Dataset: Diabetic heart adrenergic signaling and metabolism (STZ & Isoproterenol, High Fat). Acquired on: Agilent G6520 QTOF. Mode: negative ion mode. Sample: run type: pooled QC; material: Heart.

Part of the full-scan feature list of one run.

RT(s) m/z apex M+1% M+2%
342 625.239 1.1e3 - -
342 287.146 8.5e2 - -
342 159.112 8.2e2 - -
343 488.116 1.6e3 - -
343 846.586 1.0e3 - -
343 627.474 8.9e2 - -
343 1098.616 8.8e2 - -
344 227.189 2.2e3 - -
345 464.136 4.3e3 - -
345 327.015 3.3e3 - -
345 343.105 1.4e3 - -
345 1109.579 1.1e3 - -
345 1001.603 8.8e2 - -
346 806.517 1.3e3 - -
347 696.231 1.4e3 - -
347 393.357 1.1e3 - -
347 800.523 1.0e3 - -
347 243.181 9.9e2 - -
347 185.112 8.2e2 - -
348 772.492 2.9e3 - -
348 466.138 2.3e3 - -
348 625.236 1.7e3 36 -
348 857.332 1.2e3 - -
348 135.126 1.0e3 - -
348 615.072 8.9e2 - -
348 391.270 8.9e2 - -
349 488.228 1.8e3 28 -
350 222.081 1.6e3 - -
350 326.020 1.5e3 - -
350 212.063 8.5e2 - -
351 466.134 2.2e3 - -
351 465.141 2.0e3 - -
351 647.218 1.7e3 32 -
351 834.498 1.5e3 - -
351 254.062 1.3e3 - -
351 436.081 1.2e3 - -
351 330.237 8.1e2 - -
352 891.562 3.4e3 - -
352 837.517 2.7e3 - -
352 751.429 2.5e3 - -
352 719.442 2.5e3 - -
352 188.126 1.4e3 - -
352 1048.600 1.1e3 - -
352 287.149 8.5e2 - -
353 804.521 3.3e3 62 -
353 869.531 2.4e3 - -
353 773.502 2.4e3 - -
353 429.355 1.2e3 - -
354 289.042 2.9e3 - -
354 760.465 2.5e3 - -
354 157.005 9.1e2 - -
355 752.433 1.3e3 42 -
355 763.544 1.1e3 - -
356 222.085 1.5e3 - -
356 1049.604 8.8e2 - -
357 892.550 3.1e3 - -
357 239.064 2.9e3 - -
357 180.048 1.5e3 - -
357 450.144 8.5e2 - -
358 161.036 1.6e3 - -
358 165.082 1.0e3 - -
358 403.340 8.6e2 - -
359 906.554 1.5e3 - -
359 882.500 1.2e3 - -
360 176.035 1.3e3 - -
360 762.536 1.3e3 - -
360 846.571 1.0e3 - -
360 1159.954 9.9e2 - -
361 101.018 1.8e3 - -
361 271.088 1.3e3 - -
362 147.076 1.8e3 - -
362 217.019 1.3e3 - -
362 213.138 8.6e2 - -
363 262.116 9.1e2 - -
363 171.126 9.0e2 - -
363 391.270 9.0e2 - -
364 761.524 1.8e3 57 -
364 907.552 9.0e2 - -
365 198.061 2.1e3 - -
365 733.464 8.9e2 - -
365 57.031 8.5e2 - -
366 893.562 3.0e3 63 -
366 155.098 1.5e3 - -
366 763.533 1.0e3 - -
367 680.592 1.0e3 40 -
368 311.208 1.7e3 - -
368 256.076 8.4e2 - -
369 751.436 1.4e3 - -
370 221.104 8.7e2 - -
371 159.093 2.3e3 - -
371 368.345 1.5e3 - -
371 253.205 1.5e3 - -
371 359.101 8.7e2 - -
372 249.133 2.7e3 23 -
372 160.089 1.7e3 - -
372 185.107 1.3e3 - -
372 129.045 8.2e2 - -
373 110.969 1.9e3 - -
373 254.061 1.1e3 - -
373 331.246 8.6e2 - -
374 777.518 1.6e3 - -
374 558.443 1.0e3 - -
374 540.169 8.9e2 - -
375 407.140 1.3e3 - -
376 919.589 1.0e3 64 -
376 256.080 9.1e2 - -
376 764.528 8.4e2 - -
377 177.080 1.2e3 - -
377 810.499 9.4e2 - -
378 243.037 1.4e3 - -
378 874.562 9.2e2 - -
378 727.429 8.8e2 - -
379 343.109 2.4e3 18 -
379 221.108 9.1e2 - -
379 380.075 9.1e2 - -
380 882.519 1.4e3 51 -
381 846.556 1.1e3 - -
381 680.588 1.0e3 40 -
381 876.514 9.6e2 - -
382 780.523 2.5e3 - -
383 538.169 1.8e3 - -
383 858.499 1.1e3 - -
384 221.058 1.6e3 - -
384 222.085 1.1e3 - -
384 190.007 9.7e2 - -
384 800.521 9.0e2 - -
385 243.035 1.4e3 - -
385 465.144 1.2e3 - -
385 381.082 8.5e2 - -
386 825.512 3.3e3 - -
386 277.201 1.2e3 - -
386 642.530 9.5e2 - -
388 173.104 3.4e3 - -
388 721.457 2.5e3 - -
388 870.557 2.0e3 - -
388 268.066 1.8e3 - -
388 838.522 1.3e3 - -
388 94.919 9.3e2 - -
389 695.440 1.3e3 - -
389 137.016 1.3e3 - -
389 828.519 1.3e3 - -
389 737.501 1.2e3 - -
389 359.102 1.1e3 - -
389 887.594 8.8e2 - -
389 141.083 8.8e2 - -
390 271.087 1.2e3 - -
390 381.077 9.9e2 - -
390 703.475 8.1e2 - -
391 877.563 1.5e3 - -
391 806.536 1.3e3 60 -
391 279.011 8.5e2 - -
391 247.034 8.4e2 - -
392 869.552 4.6e3 - -
392 874.555 1.5e3 - -
392 316.103 1.2e3 - -
393 812.507 1.9e3 60 -
394 826.521 4.5e3 - -
394 722.461 1.5e3 - -
394 170.033 8.2e2 - -
395 249.134 1.6e3 - -
395 895.578 1.4e3 - -
395 760.479 1.3e3 - -
395 806.526 1.2e3 66 -
395 208.058 1.0e3 - -
395 736.460 9.1e2 - -
395 600.292 8.1e2 - -
396 378.073 2.7e3 - -
396 842.933 9.3e2 - -
396 759.487 1.5e3 - -
396 744.511 1.0e3 - -
396 887.585 1.0e3 64 -
396 875.569 8.5e2 - -
396 201.105 8.4e2 - -
396 658.548 8.3e2 - -
397 215.025 1.0e3 - -
398 781.525 1.3e3 - -
399 171.094 3.9e3 - -
399 407.143 9.6e2 - -
400 763.511 1.1e3 - -
400 858.517 8.8e2 - -
400 247.030 8.7e2 - -
401 881.492 3.9e3 60 -
401 789.509 2.2e3 - -
401 465.145 9.9e2 - -
403 822.519 3.1e3 44 -
403 242.068 2.5e3 - -
404 753.444 1.2e3 - -
405 646.283 9.9e2 - -
405 258.908 9.1e2 - -
405 309.204 8.4e2 - -
405 753.457 8.3e2 - -
406 325.014 1.0e3 - -
406 871.571 9.0e2 46 -
406 884.500 8.8e2 - -
407 173.084 1.7e3 - -
407 907.508 1.1e3 - -
407 813.503 9.7e2 - -
408 846.563 2.1e3 - -
409 329.235 1.4e3 - -
409 880.554 8.9e2 - -
410 845.546 4.2e3 - -
410 163.033 1.1e3 - -
411 876.548 1.4e3 - -
411 750.502 1.3e3 - -
411 769.514 1.0e3 - -
411 92.921 1.0e3 - -
411 208.017 8.2e2 - -
412 645.279 2.5e3 - -
412 827.523 2.2e3 - -
412 763.498 1.5e3 - -
412 120.032 9.4e2 - -
412 847.569 8.6e2 - -
413 271.088 1.3e3 - -
414 699.464 1.0e3 31 -
414 208.054 1.0e3 - -
415 851.548 3.4e3 - -
415 852.545 3.4e3 58 -
415 292.059 1.6e3 - -
416 643.265 4.6e3 41 -
416 187.087 1.1e3 - -
416 895.572 8.4e2 - -
417 806.520 1.2e3 - -
417 730.459 9.6e2 63 -
418 795.505 3.3e3 - -
418 781.523 1.2e3 - -
418 221.064 8.4e2 - -
420 854.525 2.1e3 - -
420 129.083 1.8e3 - -
420 170.997 1.3e3 - -
420 309.207 1.2e3 - -
420 120.031 1.1e3 - -
420 641.250 8.7e2 - -
421 878.559 2.3e3 - -
421 782.536 1.4e3 47 -
421 164.061 8.3e2 - -
422 726.482 9.7e2 - -
423 887.591 1.3e3 - -
423 187.092 1.2e3 - -
423 847.579 8.1e2 - -
424 697.456 3.8e3 69 -
424 805.515 1.2e3 - -
424 711.915 1.0e3 - -
424 163.034 1.0e3 - -
425 671.442 1.8e3 - -
425 796.509 1.2e3 - -
425 271.091 9.9e2 - -
425 693.421 8.8e2 50 -
426 757.523 1.5e3 - -
426 825.534 1.3e3 - -
426 240.013 1.0e3 - -
427 145.078 2.4e3 - -
427 879.565 1.6e3 - -
427 309.208 1.4e3 - -
427 777.535 1.3e3 - -
428 329.228 1.7e3 - -
428 316.102 1.1e3 - -
428 791.516 1.1e3 - -
429 679.226 1.5e3 42 -
429 465.140 9.9e2 - -
430 202.039 2.1e3 - -
430 331.253 1.2e3 - -
430 856.519 8.8e2 - -
430 289.043 8.4e2 - -
431 756.524 3.0e3 - -
432 677.223 2.9e3 40 -
432 693.422 9.2e2 - -
432 391.271 9.0e2 - -
433 356.204 2.8e3 - -
434 601.301 2.3e3 - -
434 392.180 9.0e2 - -
434 171.126 8.5e2 - -
435 238.013 2.4e3 - -
435 176.035 1.3e3 - -
435 880.543 1.3e3 - -
435 163.031 1.1e3 - -
436 641.247 1.6e3 - -
436 738.480 1.1e3 - -
436 443.112 1.0e3 - -
437 828.528 1.8e3 - -
437 805.496 1.4e3 - -
437 253.204 1.3e3 - -
437 154.938 1.2e3 - -
437 801.515 9.6e2 - -
439 723.471 1.5e3 68 -
439 657.252 1.3e3 - -
440 247.029 1.1e3 - -
440 680.593 1.0e3 - -
440 659.248 9.0e2 - -
441 139.976 2.8e3 - -
442 804.526 1.5e3 - -
442 814.516 1.1e3 - -
442 193.042 8.8e2 - -
442 240.010 8.1e2 - -
443 798.510 1.0e3 46 -
443 331.250 8.6e2 - -
444 329.230 1.9e3 - -
444 829.522 1.2e3 46 -
445 800.513 1.7e3 - -
445 880.521 1.2e3 - -
446 239.961 8.7e2 - -
448 597.280 4.4e3 32 -
448 829.523 9.8e2 - -
449 157.078 1.7e3 - -
449 173.087 1.4e3 - -
449 887.582 8.7e2 - -
450 284.253 1.1e3 - -
450 814.527 1.0e3 - -
451 806.491 1.0e3 - -
451 796.517 8.5e2 - -
452 620.574 1.5e3 39 -
452 407.140 1.5e3 - -
452 331.250 1.2e3 - -
452 653.224 9.4e2 - -
452 856.522 9.1e2 - -
453 892.567 1.1e3 - -
454 743.515 4.5e3 38 -
454 599.210 2.0e3 - -
454 803.518 9.2e2 - -
454 617.251 8.6e2 - -
456 227.125 8.5e2 - -
456 592.838 8.5e2 - -
457 130.053 2.3e3 - -
457 171.093 2.3e3 - -
458 797.505 2.3e3 - -
458 846.547 1.4e3 - -
458 248.961 9.9e2 - -
458 225.078 8.4e2 - -
458 374.161 8.2e2 - -
459 227.189 1.3e3 - -
459 769.493 1.0e3 - -
460 821.517 1.5e3 - -
460 806.507 1.2e3 - -
460 829.512 9.1e2 - -
460 832.514 9.0e2 - -
461 173.099 2.1e3 - -
461 804.529 1.7e3 - -
461 146.018 8.7e2 - -
462 165.045 2.0e3 - -
462 959.941 1.6e3 - -
462 120.033 1.6e3 - -
462 258.908 1.1e3 - -
462 247.033 9.3e2 - -
462 227.127 8.3e2 - -
463 483.097 3.4e3 24 -
463 571.267 3.1e3 38 -
463 182.033 1.1e3 - -
463 838.525 1.1e3 - -
463 451.233 1.0e3 - -
463 277.204 9.7e2 - -
463 538.490 9.3e2 - -
464 805.472 2.0e3 - -
464 886.518 8.7e2 - -
465 211.069 1.4e3 - -
465 856.529 1.1e3 - -
465 289.044 1.0e3 - -
466 165.042 1.4e3 - -
467 134.052 1.2e3 - -
467 164.026 1.1e3 - -
467 482.101 1.1e3 - -
468 149.052 3.3e3 - -
468 172.089 1.5e3 - -
468 803.531 9.9e2 - -
468 135.998 9.8e2 - -
469 122.960 9.5e2 - -
469 787.484 9.0e2 - -
470 885.510 2.8e3 - -
470 188.010 1.2e3 - -
470 806.492 1.1e3 - -
470 807.453 8.9e2 - -
470 851.541 8.8e2 - -
470 909.517 8.4e2 - -
471 778.534 1.1e3 - -
471 407.209 1.0e3 - -
471 831.475 1.0e3 - -
472 172.948 2.0e3 - -
472 597.505 1.4e3 - -
472 1112.949 1.2e3 - -
472 829.524 1.0e3 - -
472 1121.983 9.5e2 - -
473 821.516 1.2e3 - -
474 861.502 9.5e2 - -
474 855.544 8.6e2 - -
475 596.502 3.6e3 - -
475 443.114 1.7e3 - -
475 767.515 1.2e3 - -
475 245.125 8.9e2 - -
476 441.114 3.3e3 - -
476 777.529 1.8e3 - -
476 802.529 1.8e3 - -
476 850.545 1.4e3 - -
476 830.513 1.2e3 - -
476 248.959 9.7e2 - -
477 247.032 1.1e3 - -
477 769.475 1.0e3 - -
478 856.514 1.2e3 - -
478 895.532 9.9e2 - -
479 442.116 1.4e3 - -
479 170.072 1.2e3 - -
480 831.484 9.6e2 - -
481 363.185 1.5e3 - -
